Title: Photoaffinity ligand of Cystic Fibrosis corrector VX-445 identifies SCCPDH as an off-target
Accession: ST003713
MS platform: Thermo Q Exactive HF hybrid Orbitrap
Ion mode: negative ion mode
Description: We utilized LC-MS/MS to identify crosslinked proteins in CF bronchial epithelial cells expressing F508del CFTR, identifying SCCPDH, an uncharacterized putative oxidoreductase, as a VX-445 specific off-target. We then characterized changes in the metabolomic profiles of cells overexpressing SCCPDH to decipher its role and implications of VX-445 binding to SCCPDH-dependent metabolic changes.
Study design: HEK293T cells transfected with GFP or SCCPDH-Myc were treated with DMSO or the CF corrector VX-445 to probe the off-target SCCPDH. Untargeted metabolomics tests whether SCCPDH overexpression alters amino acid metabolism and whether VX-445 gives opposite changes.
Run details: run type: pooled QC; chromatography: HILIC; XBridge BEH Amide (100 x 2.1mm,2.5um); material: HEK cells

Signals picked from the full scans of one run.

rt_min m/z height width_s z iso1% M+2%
0.02 100.905 1.4e5 2 - - -
0.02 236.759 1.2e5 1 - - -
0.02 207.918 1.2e5 5 - - -
0.02 223.798 1.1e5 1 - - -
0.02 159.886 1.1e5 2 - - -
0.02 100.904 9.7e4 2 - - -
0.02 353.849 9.4e4 4 - - -
0.02 221.800 9.2e4 2 - - -
0.02 187.839 6.2e4 1 - - -
0.02 108.935 5.9e4 2 - - -
0.02 189.838 5.6e4 1 - - -
0.02 225.796 5.0e4 1 - - -
0.02 224.909 4.9e4 5 - - -
0.02 102.902 4.7e4 1 - - -
0.02 210.884 4.3e4 1 - - -
0.02 125.900 3.3e4 2 - - -
0.02 163.928 2.9e4 5 - - -
0.02 142.896 2.7e4 2 - - -
0.02 310.860 2.7e4 6 - - -
0.03 102.933 2.6e4 5 - - -
0.03 100.953 2.6e4 4 - - -
0.03 307.856 6.3e4 5 - - -
0.03 340.854 4.5e4 6 - - -
0.03 632.697 2.5e4 7 - - -
0.04 335.862 1.0e5 5 - - -
0.05 326.830 2.2e5 4 - - -
0.05 334.864 1.5e5 4 - - -
0.05 338.859 1.0e5 6 - - -
0.05 192.928 7.7e4 2 - - -
0.05 308.864 7.6e4 4 - - -
0.05 147.938 4.7e4 5 - - -
0.05 476.776 4.1e4 7 - - -
0.05 472.760 3.3e4 4 - - -
0.05 700.650 3.2e4 4 - - -
0.06 328.827 6.5e4 5 - - -
0.06 586.691 5.1e4 6 - - -
0.06 480.794 5.1e4 5 - - -
0.06 552.724 3.0e4 4 - - -
0.07 106.041 5.9e4 2 - - -
0.08 192.928 6.9e4 2 - - -
